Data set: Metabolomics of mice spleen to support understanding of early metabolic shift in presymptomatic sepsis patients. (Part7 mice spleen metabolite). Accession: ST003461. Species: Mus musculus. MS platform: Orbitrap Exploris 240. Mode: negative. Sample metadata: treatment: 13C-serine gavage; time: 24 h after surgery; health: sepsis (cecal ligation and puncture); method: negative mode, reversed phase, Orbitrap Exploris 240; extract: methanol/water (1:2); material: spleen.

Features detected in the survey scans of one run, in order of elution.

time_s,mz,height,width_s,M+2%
302,358.047,1.6e5,3,-
302,357.250,1.3e5,3,-
302,613.278,1.3e5,2,-
302,348.018,1.2e5,3,-
302,315.204,6.7e4,3,-
303,482.187,3.6e5,3,-
303,431.190,2.5e5,2,-
303,368.194,2.3e5,3,-
303,406.167,2.0e5,2,-
303,383.134,1.5e5,3,-
303,385.257,1.3e5,3,-
303,359.055,1.2e5,3,-
303,205.035,1.1e5,11,-
303,357.226,8.4e4,3,-
303,345.214,7.0e4,3,-
303,523.191,6.6e4,3,-
303,413.004,4.3e5,3,14
303,589.073,2.1e5,3,-
303,270.084,2.0e5,3,-
303,571.131,2.0e5,3,-
303,588.254,1.6e5,3,-
303,135.032,1.5e5,3,-
303,335.061,1.5e5,3,-
303,649.148,1.2e5,2,-
303,588.066,1.2e5,3,-
303,326.056,1.1e5,3,-
303,366.998,8.4e4,3,-
303,573.130,7.9e4,3,-
303,408.002,7.5e4,3,-
303,431.064,7.2e4,3,-
303,730.374,6.2e4,2,-
304,411.996,4.3e5,3,-
304,391.939,3.6e5,3,53
304,360.071,1.0e5,3,-
304,512.929,6.2e4,3,-
305,401.967,2.2e5,4,30
305,415.231,1.3e5,5,-
305,499.253,1.1e5,3,-
305,343.210,7.1e4,3,-
305,332.147,6.6e4,2,-
305,386.155,2.0e5,3,-
305,288.120,1.9e5,3,-
305,943.979,1.9e5,2,-
305,400.257,1.6e5,4,-
305,679.080,9.3e4,3,-
305,851.511,9.0e4,3,-
305,308.138,7.4e4,3,-
306,357.251,2.0e5,3,-
306,301.152,7.2e4,3,-
306,283.076,6.6e4,3,-
307,396.077,4.4e5,3,-
307,345.080,1.7e5,2,-
307,486.221,1.0e5,3,-
307,427.007,8.9e4,2,-
307,428.015,7.1e4,3,-
307,406.949,6.5e4,2,-
307,345.178,6.1e4,3,-
307,478.129,3.0e5,3,-
307,332.031,2.5e5,3,-
307,594.253,2.1e5,3,-
307,322.003,1.9e5,3,-
307,311.974,1.5e5,3,-
307,190.018,1.5e5,3,-
307,484.217,1.3e5,2,-
307,324.168,1.1e5,3,-
307,329.183,8.7e4,3,-
307,313.971,8.2e4,3,-
307,287.034,7.3e4,3,-
308,327.987,5.0e5,3,-
308,403.256,4.5e5,3,-
308,102.949,3.0e5,4,-
308,300.042,2.9e5,3,-
308,301.050,2.8e5,3,-
308,291.021,2.7e5,3,-
308,326.997,2.7e5,3,68
308,456.168,2.6e5,3,-
308,554.222,1.8e5,3,-
308,317.094,1.7e5,3,-
308,488.158,1.7e5,3,-
308,290.013,1.5e5,3,-
308,344.051,1.2e5,3,-
308,293.018,9.4e4,3,-
308,414.034,9.4e4,3,-
308,342.052,9.3e4,3,-
308,202.122,9.3e4,3,-
308,88.040,9.3e4,3,-
308,269.112,9.2e4,3,-
308,348.995,8.1e4,3,-
308,446.980,7.8e4,3,-
308,359.024,7.4e4,3,-
308,334.023,6.9e4,3,-
308,359.230,6.1e4,5,-
309,237.088,3.5e5,3,-
309,332.146,2.4e5,3,-
309,385.257,1.7e5,3,-
309,309.113,1.6e5,3,-
309,404.005,6.9e4,3,-
309,376.066,5.1e5,3,-
309,294.110,4.1e5,3,-
309,423.037,1.8e5,3,-
309,413.008,1.1e5,3,-
309,375.188,1.1e5,3,-
309,483.221,1.1e5,3,-
309,378.039,1.0e5,3,-
309,402.980,7.9e4,3,-
310,102.949,3.0e5,3,-
310,531.279,1.9e5,3,-
310,257.914,8.8e4,15,-
310,366.215,8.2e4,3,-
310,316.152,6.9e4,3,-
310,303.084,6.8e4,3,-
310,273.065,6.8e4,5,-
311,465.211,1.1e5,4,-
311,396.001,5.5e5,3,-
311,212.104,4.2e5,3,-
311,385.972,3.2e5,3,29
311,375.944,2.9e5,3,59
311,365.071,2.5e5,3,-
311,337.137,2.0e5,3,-
311,320.146,1.9e5,3,-
311,419.063,1.4e5,3,-
311,343.199,1.3e5,3,-
311,287.055,1.3e5,3,-
311,411.920,1.2e5,3,-
311,413.917,1.2e5,3,-
311,319.066,1.1e5,3,-
311,242.115,8.2e4,3,-
311,399.007,7.7e4,3,-
311,367.048,7.5e4,3,-
311,409.034,6.5e4,3,-
312,288.157,2.3e5,3,-
312,857.954,1.3e5,3,-
312,457.194,1.0e5,4,-
312,396.025,1.0e5,3,-
313,102.949,3.1e5,5,-
313,219.845,1.1e5,7,-
313,373.173,8.1e4,3,-
313,221.843,8.1e4,7,-
313,185.845,6.9e4,17,-
313,522.269,6.4e4,3,-
313,553.238,3.4e5,3,-
313,459.997,9.1e4,3,-
314,402.113,5.3e5,3,-
314,308.125,4.7e5,3,-
314,324.097,4.3e5,3,-
314,329.220,2.7e5,3,-
314,288.120,2.3e5,3,-
314,351.116,1.7e5,3,-
314,326.094,1.0e5,3,-
314,330.036,9.6e4,3,-
314,389.990,9.1e4,3,-
314,334.980,8.4e4,3,-
314,289.034,8.1e4,3,-
314,309.978,6.5e4,3,-
314,355.021,6.1e4,3,-
315,371.071,2.9e5,3,-
315,287.034,2.7e5,3,-
315,742.320,2.7e5,3,-
315,286.026,2.6e5,3,-
315,277.005,1.9e5,3,-
315,312.982,1.7e5,3,-
315,275.997,1.6e5,3,-
315,303.078,1.3e5,3,-
315,143.119,1.1e5,3,-
315,255.096,1.1e5,3,-
315,257.078,1.1e5,3,-
315,400.019,9.2e4,3,-
315,315.968,8.3e4,3,-
315,328.037,7.3e4,3,-
315,432.964,7.2e4,3,-
315,345.009,6.4e4,3,-
315,380.082,2.9e5,3,-
315,412.020,2.3e5,3,-
315,411.012,2.0e5,3,-
315,343.199,1.8e5,3,-
315,302.066,1.6e5,3,-
315,329.085,1.1e5,3,-
315,449.216,1.1e5,3,-
315,334.077,1.1e5,3,-
315,293.055,9.1e4,3,-
315,304.063,7.0e4,3,-
316,362.042,1.8e5,3,-
316,725.846,1.1e5,3,-
316,400.983,9.5e4,3,-
316,380.031,7.8e4,2,-
316,721.201,7.2e4,3,-
316,390.954,7.2e4,3,-
317,346.162,5.4e5,3,-
317,135.902,5.3e5,15,-
317,908.475,3.7e5,3,-
317,215.868,2.7e5,3,-
317,125.873,2.4e5,3,-
317,129.936,2.0e5,10,-
317,127.870,1.5e5,3,-
317,197.902,9.9e4,15,-
317,173.926,8.4e4,9,-
317,207.837,6.5e4,3,-
317,375.969,2.1e5,3,-
317,217.866,1.7e5,11,-
317,137.899,1.7e5,15,-
317,377.965,1.2e5,3,-
317,172.868,1.0e5,16,-
317,211.918,8.7e4,12,-
317,205.840,7.3e4,3,-
318,396.026,2.6e5,3,-
318,385.998,1.9e5,3,-
318,331.178,1.8e5,3,-
318,357.961,1.7e5,3,-
318,321.985,1.7e5,3,-
318,332.014,1.2e5,3,-
319,342.002,4.7e5,3,-
319,102.949,3.1e5,6,-
319,314.057,2.6e5,3,-
319,659.301,1.7e5,3,-
319,283.128,1.6e5,3,-
319,304.028,1.4e5,3,-
319,315.168,1.2e5,3,-
319,358.067,1.2e5,3,-
319,556.140,1.2e5,3,-
319,348.038,9.1e4,3,-
319,373.040,8.5e4,3,-
319,349.120,8.3e4,3,-
319,428.050,7.2e4,3,-
319,486.269,6.7e4,3,-
319,155.119,6.5e4,3,-
319,363.011,6.2e4,3,-
319,418.021,6.1e4,3,-
319,341.013,5.0e5,3,63
319,315.065,4.5e5,3,30
319,305.036,4.4e5,3,-
319,558.272,2.0e5,3,-
319,460.995,1.7e5,3,-
319,329.133,1.6e5,3,-
319,216.137,1.5e5,3,-
319,331.109,1.5e5,3,-
319,356.068,1.5e5,3,-
319,307.033,1.4e5,3,-
319,171.150,1.1e5,3,-
319,472.996,9.2e4,3,-
319,383.052,8.8e4,3,-
319,368.031,8.1e4,3,-
320,213.088,1.9e5,3,-
320,485.183,1.3e5,3,-
320,382.993,1.1e5,3,-
320,629.129,7.9e4,2,-
320,597.211,7.5e4,3,-
321,295.094,4.1e5,3,-
321,357.214,3.7e5,3,-
321,397.061,2.6e5,3,-
321,277.083,2.0e5,3,-
321,381.155,1.9e5,3,-
321,387.189,1.7e5,3,-
321,613.136,1.3e5,3,-
321,469.949,1.3e5,3,-
321,332.147,1.1e5,3,-
321,433.973,1.1e5,3,-
321,487.166,9.4e4,3,-
321,302.135,7.7e4,4,-
321,308.102,7.4e4,3,-
321,427.991,7.2e4,3,-
321,459.997,7.2e4,4,-
321,488.999,2.0e5,3,-
321,444.002,1.9e5,3,-
321,316.152,1.6e5,3,-
321,290.118,1.5e5,3,-
321,459.171,1.4e5,3,-
321,131.035,1.4e5,3,-
321,478.970,1.3e5,3,-
321,485.005,1.0e5,3,-
321,374.157,8.9e4,5,-
321,774.448,8.9e4,3,-
321,468.942,8.2e4,3,-
321,460.045,7.9e4,3,-
321,597.166,7.3e4,3,-
321,504.994,7.2e4,3,-
321,470.938,7.1e4,3,-
321,589.932,7.1e4,3,-
321,412.064,6.3e4,3,-
322,289.104,4.6e5,3,-
322,437.053,4.2e5,3,-
322,532.264,4.2e5,3,-
322,534.226,2.7e5,2,-
322,578.270,2.6e5,3,-
322,427.024,2.4e5,3,-
322,392.055,2.2e5,3,33
322,568.241,2.1e5,3,-
322,330.167,1.8e5,3,-
322,445.150,1.6e5,2,-
322,403.097,1.4e5,3,-
322,416.995,1.4e5,3,58
322,350.183,1.4e5,2,-
322,595.260,1.1e5,3,-
322,752.407,9.9e4,3,-
322,391.047,9.2e4,3,-
322,382.026,8.7e4,3,-
322,607.195,8.2e4,3,-
322,472.169,7.8e4,3,-
322,409.173,7.3e4,3,-
323,301.131,3.0e5,3,-
323,302.066,2.2e5,3,-
323,523.166,1.6e5,3,-
323,575.168,1.1e5,3,-
323,387.225,9.3e4,3,-
323,563.747,9.3e4,2,-
323,529.162,9.2e4,3,-
323,380.082,5.2e5,3,-
323,312.095,3.7e5,3,-
323,239.903,1.8e5,9,-
323,375.225,1.6e5,3,-
323,329.220,1.3e5,3,-
323,411.012,9.8e4,3,-
323,266.090,9.5e4,3,-
323,400.983,8.4e4,3,-
323,364.199,8.0e4,3,-
323,390.955,7.8e4,3,-
323,437.089,7.0e4,3,-
323,493.219,6.2e4,2,-
324,177.957,1.4e5,24,-
324,522.753,1.1e5,3,-
324,515.248,1.0e5,2,-
324,138.907,8.4e4,11,-
324,257.914,8.1e4,9,-
325,215.868,3.1e5,5,-
325,221.947,2.6e5,10,-
325,125.873,2.6e5,5,-
325,136.910,2.3e5,10,-
325,126.881,2.1e5,9,-
325,180.900,2.0e5,9,-
325,229.874,1.9e5,8,-
325,127.870,1.9e5,5,-
325,217.866,1.8e5,7,-
325,137.899,1.7e5,9,-
325,211.918,1.3e5,8,-
325,219.845,1.2e5,7,-
325,681.861,1.1e5,4,-
325,197.902,1.1e5,8,-
325,221.843,9.4e4,5,-
325,185.845,8.8e4,8,-
325,326.830,8.6e4,9,-
325,819.428,8.6e4,3,-
325,207.837,8.4e4,5,-
325,205.840,8.0e4,5,-
325,182.897,6.9e4,9,-
325,258.916,6.5e4,9,-
325,231.871,6.4e4,8,-
325,248.887,6.2e4,5,-
325,167.928,6.2e4,8,-
325,162.839,3.8e5,9,-
325,160.842,3.8e5,9,-
325,336.859,2.3e5,9,-
325,134.865,1.9e5,11,-
325,170.871,1.9e5,9,-
325,164.836,1.4e5,8,-
325,172.868,1.2e5,9,-
325,183.848,1.1e5,9,-
325,187.861,1.0e5,8,-
325,470.238,9.7e4,3,-
325,307.856,8.4e4,9,-
325,238.858,7.1e4,5,-
325,197.890,6.6e4,5,-
326,389.984,4.2e5,3,60
326,400.013,3.7e5,3,-
326,410.042,3.4e5,3,-
326,581.270,3.0e5,3,-
326,343.235,2.4e5,3,-
326,226.120,2.1e5,3,-
326,294.123,1.5e5,3,-
326,459.930,1.5e5,3,-
326,469.959,1.5e5,3,-
326,221.093,1.5e5,3,-
326,479.988,1.4e5,3,-
326,402.010,1.3e5,3,-
326,365.044,1.2e5,3,-
326,379.112,1.2e5,3,-
326,461.927,9.7e4,3,-
326,372.139,9.2e4,3,-
326,434.990,9.1e4,2,-
326,355.015,8.0e4,3,-
326,460.937,7.9e4,3,-
326,189.858,7.2e4,10,-
326,391.235,7.2e4,3,-
327,745.375,2.8e5,3,-
327,233.097,2.8e5,3,-
327,696.297,2.4e5,3,-
327,384.988,2.0e5,3,-
327,357.961,1.9e5,3,-
327,359.958,1.1e5,3,-
327,332.014,9.7e4,3,-
327,374.960,9.1e4,2,-
327,321.985,9.1e4,3,-
327,386.985,6.2e4,3,-
327,443.263,4.4e5,3,-
327,89.024,3.6e5,11,-
327,489.268,3.4e5,3,-
327,479.239,3.3e5,3,34
327,450.149,2.7e5,3,-
327,395.017,2.2e5,3,-
327,381.155,2.2e5,3,-
327,296.100,2.1e5,3,-
327,341.085,2.1e5,3,-
